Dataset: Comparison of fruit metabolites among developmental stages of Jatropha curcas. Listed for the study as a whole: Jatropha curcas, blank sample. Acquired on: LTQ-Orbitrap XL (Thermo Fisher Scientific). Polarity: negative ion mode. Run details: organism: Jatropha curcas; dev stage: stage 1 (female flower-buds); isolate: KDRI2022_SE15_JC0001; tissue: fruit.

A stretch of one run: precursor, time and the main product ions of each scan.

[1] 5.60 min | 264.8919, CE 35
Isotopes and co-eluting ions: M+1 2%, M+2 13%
peak_list:
  180.888: 100

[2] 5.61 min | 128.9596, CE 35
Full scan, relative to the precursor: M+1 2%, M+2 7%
peak_list:
  85.293: 100

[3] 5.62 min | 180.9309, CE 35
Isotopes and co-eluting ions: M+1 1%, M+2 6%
peak_list:
  96.972: 100

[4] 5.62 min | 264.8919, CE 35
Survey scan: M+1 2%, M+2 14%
peak_list:
  129.052: 5
  180.903: 100
  246.910: 11

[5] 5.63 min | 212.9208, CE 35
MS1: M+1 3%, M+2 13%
peak_list:
  128.948: 100

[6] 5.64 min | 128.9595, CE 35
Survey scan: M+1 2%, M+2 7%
peak_list:
  83.441: 50
  85.022: 100

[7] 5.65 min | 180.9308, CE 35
peak_list:
  96.995: 100

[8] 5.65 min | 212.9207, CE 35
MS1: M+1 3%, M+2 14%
peak_list:
  128.994: 100

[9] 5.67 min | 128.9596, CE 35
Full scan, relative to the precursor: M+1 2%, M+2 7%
peak_list:
  57.038: 100
  85.087: 35
  101.142: 10
  111.924: 19

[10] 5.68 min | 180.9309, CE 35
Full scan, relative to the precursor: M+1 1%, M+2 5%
peak_list:
  96.967: 100

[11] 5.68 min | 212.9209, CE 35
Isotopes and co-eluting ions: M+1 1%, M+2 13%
peak_list:
  129.003: 100
  195.143: 15

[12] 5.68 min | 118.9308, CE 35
peak_list:
  58.976: 100
  74.205: 89

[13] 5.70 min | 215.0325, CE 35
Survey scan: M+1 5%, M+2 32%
peak_list:
  79.040: 100
  130.995: 9
  152.808: 5

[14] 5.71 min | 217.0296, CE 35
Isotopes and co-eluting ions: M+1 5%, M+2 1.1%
peak_list:
  79.072: 24
  89.057: 88
  97.013: 5
  127.000: 46
  130.917: 7
  171.223: 9
  184.894: 4
  187.064: 5
  188.838: 64
  197.157: 4
  199.028: 100

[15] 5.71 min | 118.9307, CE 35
peak_list:
  74.367: 100
  74.989: 100

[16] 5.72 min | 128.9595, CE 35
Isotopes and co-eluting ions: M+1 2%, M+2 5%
peak_list:
  56.953: 80
  85.027: 100
  100.983: 8
  111.044: 16

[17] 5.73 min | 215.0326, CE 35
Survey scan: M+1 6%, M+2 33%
peak_list:
  79.074: 100
  140.162: 12
  153.005: 67
  197.169: 17

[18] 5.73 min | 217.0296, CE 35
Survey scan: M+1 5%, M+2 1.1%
peak_list:
  89.023: 52
  126.998: 61
  144.828: 100
  188.904: 48
  198.903: 21

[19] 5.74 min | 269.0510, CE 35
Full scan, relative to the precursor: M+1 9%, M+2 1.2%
peak_list:
  89.069: 100
  133.107: 4
  171.005: 12
  232.991: 23
  251.012: 5

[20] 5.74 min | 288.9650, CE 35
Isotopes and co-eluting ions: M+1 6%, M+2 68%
peak_list:
  108.876: 100
  168.128: 6
  191.077: 11

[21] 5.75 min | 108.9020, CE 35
peak_list:
  67.125: 100

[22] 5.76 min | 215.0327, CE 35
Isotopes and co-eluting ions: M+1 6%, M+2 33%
peak_list:
  79.186: 100
  140.173: 68
  141.046: 90
  153.945: 91

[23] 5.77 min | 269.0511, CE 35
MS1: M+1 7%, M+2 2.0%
peak_list:
  88.987: 100
  133.063: 4

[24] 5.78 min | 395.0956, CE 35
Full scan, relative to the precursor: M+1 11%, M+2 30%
peak_list:
  215.129: 33
  245.177: 9
  259.049: 100
  322.838: 9
  376.813: 7

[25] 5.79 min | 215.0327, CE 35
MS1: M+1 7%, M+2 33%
peak_list:
  78.921: 100
  140.070: 28
  141.112: 27
  153.163: 79
  153.978: 20

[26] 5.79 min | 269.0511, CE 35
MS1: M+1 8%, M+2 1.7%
peak_list:
  89.025: 100
  133.112: 5

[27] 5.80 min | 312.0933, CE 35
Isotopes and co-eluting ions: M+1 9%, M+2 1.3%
peak_list:
  132.030: 100
  214.043: 90
  224.003: 5

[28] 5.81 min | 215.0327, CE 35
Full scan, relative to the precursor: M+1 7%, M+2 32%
peak_list:
  78.972: 100
  140.131: 41
  141.115: 17
  153.037: 20
  171.169: 10
  196.990: 9

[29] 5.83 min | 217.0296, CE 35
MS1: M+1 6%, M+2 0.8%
peak_list:
  89.087: 75
  126.975: 100
  143.973: 26
  188.833: 61
  199.022: 5

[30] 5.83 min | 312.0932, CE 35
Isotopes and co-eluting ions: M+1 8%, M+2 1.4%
peak_list:
  132.108: 88
  214.167: 100
  221.741: 4

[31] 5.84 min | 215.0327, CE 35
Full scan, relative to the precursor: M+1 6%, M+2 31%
peak_list:
  79.035: 100
  89.170: 7
  140.171: 18
  141.206: 24
  179.209: 6

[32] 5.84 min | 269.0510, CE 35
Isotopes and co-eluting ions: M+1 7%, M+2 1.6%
peak_list:
  88.980: 100
  171.063: 9

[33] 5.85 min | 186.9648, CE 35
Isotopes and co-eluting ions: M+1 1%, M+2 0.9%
peak_list:
  88.984: 100

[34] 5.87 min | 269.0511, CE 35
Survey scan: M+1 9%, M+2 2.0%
peak_list:
  88.948: 100
  171.104: 11

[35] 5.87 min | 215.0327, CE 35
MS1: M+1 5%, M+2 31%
peak_list:
  79.027: 100
  89.003: 14
  140.060: 43
  141.177: 45
  153.010: 85
  170.838: 29
  179.040: 24
  197.041: 29

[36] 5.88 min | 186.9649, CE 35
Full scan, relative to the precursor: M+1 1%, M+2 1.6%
peak_list:
  89.020: 100

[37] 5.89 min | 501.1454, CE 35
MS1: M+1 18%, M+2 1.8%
peak_list:
  174.979: 24
  337.134: 8
  339.054: 40
  381.173: 10
  411.144: 73
  441.080: 100

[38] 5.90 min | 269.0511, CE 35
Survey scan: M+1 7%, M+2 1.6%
peak_list:
  89.002: 100
  171.046: 14

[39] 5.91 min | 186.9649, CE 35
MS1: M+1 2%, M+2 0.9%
peak_list:
  89.006: 100

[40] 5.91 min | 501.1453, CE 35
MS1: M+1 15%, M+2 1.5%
peak_list:
  175.103: 26
  337.082: 8
  339.054: 39
  381.201: 10
  411.077: 66
  441.083: 100
